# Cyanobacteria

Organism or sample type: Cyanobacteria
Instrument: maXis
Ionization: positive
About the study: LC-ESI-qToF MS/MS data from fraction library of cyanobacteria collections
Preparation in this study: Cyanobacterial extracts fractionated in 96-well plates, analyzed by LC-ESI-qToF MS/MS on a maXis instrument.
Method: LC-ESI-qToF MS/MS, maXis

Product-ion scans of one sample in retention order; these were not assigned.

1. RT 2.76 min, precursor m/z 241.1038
123.0796 = 8.3%; 127.0308 = 6.2%; 162.9740 = 32.7%; 171.0259 = 6.5%; 180.9842 = 11.2%; 181.9467 = 7.0%; 203.0610 = 6.6%; 234.9963 = 8.3%; 239.0889 = 20.8%; 241.1036 = 100.0%

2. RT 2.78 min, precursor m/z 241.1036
107.0510 = 4.7%; 162.9736 = 17.9%; 165.0895 = 4.5%; 174.0479 = 5.0%; 178.0697 = 4.4%; 180.9851 = 6.3%; 203.1762 = 4.4%; 223.1265 = 4.4%; 239.0912 = 12.5%; 241.1049 = 100.0%

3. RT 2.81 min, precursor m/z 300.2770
162.9736 = 13.8%; 180.9839 = 7.2%; 219.1004 = 8.3%; 223.0929 = 7.1%; 235.1686 = 6.9%; 240.9873 = 8.6%; 257.2473 = 8.2%; 263.7325 = 6.7%; 264.2292 = 9.7%; 300.2775 = 100.0%

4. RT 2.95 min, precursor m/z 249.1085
122.0692 = 3.8%; 129.0894 = 5.4%; 133.1067 = 3.7%; 150.0911 = 3.5%; 161.0969 = 4.0%; 175.0130 = 3.8%; 204.9961 = 3.6%; 221.0892 = 4.5%; 247.1346 = 8.9%; 249.1102 = 100.0%

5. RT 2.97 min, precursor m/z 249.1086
155.0023 = 2.7%; 156.0273 = 2.4%; 157.0532 = 3.5%; 159.0799 = 2.5%; 164.0175 = 2.2%; 195.1248 = 2.4%; 221.1454 = 2.0%; 231.1360 = 3.4%; 247.1268 = 4.1%; 249.1107 = 100.0%

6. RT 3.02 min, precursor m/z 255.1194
127.0399 = 6.0%; 143.0893 = 5.9%; 178.9474 = 5.7%; 191.1090 = 5.9%; 193.0232 = 6.1%; 213.1046 = 6.1%; 221.0951 = 5.6%; 233.0997 = 6.3%; 253.1345 = 8.4%; 255.1198 = 100.0%

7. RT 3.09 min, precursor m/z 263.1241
101.0568 = 4.4%; 143.0337 = 7.2%; 171.0635 = 11.8%; 199.0974 = 6.8%; 229.1002 = 4.2%; 230.0983 = 4.2%; 233.1075 = 4.8%; 235.0912 = 5.8%; 261.1368 = 10.4%; 263.1261 = 100.0%

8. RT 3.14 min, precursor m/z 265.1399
263.1253 = 86.5%; 265.1412 = 100.0%

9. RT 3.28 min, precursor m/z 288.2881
119.0869 = 20.2%; 131.0844 = 23.6%; 133.0680 = 9.2%; 145.1205 = 10.5%; 181.1260 = 9.0%; 231.1374 = 11.1%; 247.1381 = 13.6%; 273.1795 = 12.0%; 286.3056 = 11.3%; 288.2895 = 100.0%

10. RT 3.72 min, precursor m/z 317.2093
111.0790 = 4.6%; 140.1171 = 5.1%; 183.0788 = 4.6%; 205.1585 = 4.8%; 235.1460 = 4.4%; 239.1618 = 100.0%; 240.1645 = 15.4%; 273.1448 = 4.6%; 299.1971 = 6.4%; 315.2249 = 10.8%

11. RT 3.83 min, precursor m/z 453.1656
133.0582 = 7.6%; 202.0231 = 7.8%; 223.1234 = 8.4%; 236.1110 = 10.0%; 239.1640 = 24.5%; 358.2255 = 9.0%; 379.1542 = 7.5%; 451.2188 = 9.6%; 451.2751 = 9.0%; 453.1660 = 100.0%

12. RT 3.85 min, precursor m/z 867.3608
335.0443 = 5.2%; 392.0179 = 6.9%; 437.1898 = 25.1%; 452.2559 = 5.2%; 453.1669 = 100.0%; 454.1687 = 44.1%; 455.1665 = 13.2%; 457.2086 = 6.1%; 490.0475 = 6.5%; 505.1055 = 5.1%

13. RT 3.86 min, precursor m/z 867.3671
426.8275 = 4.8%; 437.1877 = 16.1%; 438.1898 = 4.5%; 451.2578 = 4.2%; 453.1115 = 4.1%; 453.1665 = 100.0%; 454.1700 = 46.5%; 455.1652 = 15.2%

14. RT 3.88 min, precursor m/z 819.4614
218.0896 = 8.1%; 239.1594 = 7.3%; 403.2425 = 7.5%; 405.2550 = 45.6%; 406.2682 = 14.9%; 407.2634 = 9.1%; 427.0991 = 7.5%; 437.1910 = 100.0%; 438.1956 = 26.0%; 549.2424 = 7.1%

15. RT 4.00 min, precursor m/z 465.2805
199.9578 = 12.3%; 221.1173 = 14.5%; 233.1132 = 14.3%; 247.1681 = 24.0%; 333.2018 = 20.6%; 334.2059 = 33.3%; 377.2010 = 24.0%; 379.1843 = 14.1%; 463.2606 = 24.9%; 465.2815 = 100.0%

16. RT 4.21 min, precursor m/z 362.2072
109.1014 = 9.7%; 159.0948 = 7.1%; 167.0387 = 7.1%; 177.1361 = 9.4%; 190.1303 = 7.6%; 191.1005 = 7.1%; 231.1649 = 7.6%; 236.1112 = 8.8%; 300.2022 = 8.2%; 362.2075 = 100.0%

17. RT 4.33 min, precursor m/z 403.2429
156.1218 = 7.1%; 187.1486 = 6.4%; 233.1575 = 6.1%; 246.9580 = 6.7%; 264.1777 = 6.3%; 288.1772 = 7.3%; 325.2033 = 7.2%; 383.1366 = 6.3%; 401.2428 = 14.3%; 403.2464 = 100.0%

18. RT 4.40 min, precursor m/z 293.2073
141.0680 = 4.3%; 160.1333 = 15.2%; 161.1389 = 5.9%; 183.1299 = 5.4%; 193.0837 = 12.6%; 273.2174 = 6.8%; 275.1679 = 7.0%; 275.1986 = 9.5%; 291.1948 = 4.9%; 293.2103 = 100.0%

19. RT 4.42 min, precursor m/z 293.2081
121.0737 = 5.4%; 131.0868 = 5.5%; 160.1335 = 13.3%; 165.8755 = 5.7%; 179.1389 = 7.6%; 193.0828 = 19.1%; 200.0284 = 5.5%; 275.1959 = 11.6%; 291.1909 = 11.4%; 293.2089 = 100.0%

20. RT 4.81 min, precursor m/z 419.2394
178.0977 = 12.4%; 219.1003 = 15.5%; 287.1596 = 23.0%; 290.1479 = 41.0%; 307.1551 = 10.9%; 331.1523 = 59.1%; 332.1531 = 12.4%; 401.2286 = 15.1%; 402.2386 = 11.3%; 419.2386 = 100.0%

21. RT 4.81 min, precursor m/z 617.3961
217.0781 = 18.4%; 309.1951 = 9.8%; 313.1758 = 13.6%; 329.1628 = 14.6%; 331.1839 = 100.0%; 332.1858 = 44.0%; 333.1990 = 17.9%; 347.1727 = 8.7%; 457.2543 = 10.4%; 482.7558 = 10.0%

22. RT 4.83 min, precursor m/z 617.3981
188.0738 = 9.6%; 217.0840 = 9.5%; 257.1111 = 10.3%; 274.1545 = 8.2%; 309.2032 = 18.4%; 313.1741 = 18.3%; 329.1674 = 8.7%; 331.1845 = 100.0%; 332.1857 = 23.5%; 333.2019 = 51.0%

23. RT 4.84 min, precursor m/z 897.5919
211.0639 = 80.8%; 229.0753 = 62.8%; 247.0836 = 23.2%; 307.1572 = 35.5%; 325.1673 = 68.0%; 331.1820 = 26.8%; 343.1791 = 25.1%; 479.2603 = 24.0%; 611.3790 = 100.0%; 612.3799 = 26.1%

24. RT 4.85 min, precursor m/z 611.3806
211.0646 = 48.6%; 229.0741 = 77.4%; 243.0903 = 23.2%; 247.0860 = 28.3%; 307.1603 = 75.7%; 325.1703 = 100.0%; 326.1698 = 37.2%; 331.1884 = 26.6%; 343.1797 = 54.3%; 479.2672 = 22.4%

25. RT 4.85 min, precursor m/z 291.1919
119.1034 = 11.4%; 135.1278 = 10.7%; 142.1194 = 16.0%; 143.0843 = 11.3%; 160.1333 = 23.7%; 161.1447 = 9.2%; 227.1669 = 10.2%; 275.1978 = 18.9%; 289.1553 = 14.2%; 291.1917 = 100.0%

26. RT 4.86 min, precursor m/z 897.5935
211.0653 = 47.3%; 229.0768 = 83.9%; 247.0863 = 35.7%; 307.1566 = 40.9%; 325.1692 = 68.1%; 331.1859 = 33.6%; 343.1792 = 37.5%; 383.1736 = 30.0%; 611.3793 = 100.0%; 612.3867 = 43.8%

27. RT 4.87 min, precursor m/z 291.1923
131.0799 = 4.1%; 135.0816 = 5.8%; 144.1123 = 3.4%; 160.1348 = 14.6%; 209.1523 = 6.7%; 219.1798 = 4.2%; 271.2467 = 3.3%; 275.2014 = 12.8%; 289.1556 = 4.5%; 291.1924 = 100.0%

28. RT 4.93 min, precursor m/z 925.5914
217.1301 = 25.0%; 229.1295 = 31.7%; 313.2475 = 31.3%; 325.2451 = 24.8%; 331.2574 = 57.2%; 349.2455 = 25.8%; 353.2469 = 24.2%; 355.2644 = 44.1%; 639.5257 = 100.0%; 922.2124 = 42.3%

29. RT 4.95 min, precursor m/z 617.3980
207.1458 = 7.9%; 217.1299 = 8.1%; 229.1346 = 12.8%; 309.2733 = 36.8%; 313.2454 = 5.6%; 315.2675 = 8.3%; 331.2602 = 100.0%; 332.2628 = 14.6%; 333.2797 = 54.7%; 334.2812 = 6.3%

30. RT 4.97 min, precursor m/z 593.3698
149.0928 = 5.2%; 207.0996 = 25.7%; 309.2039 = 100.0%; 310.2070 = 15.2%
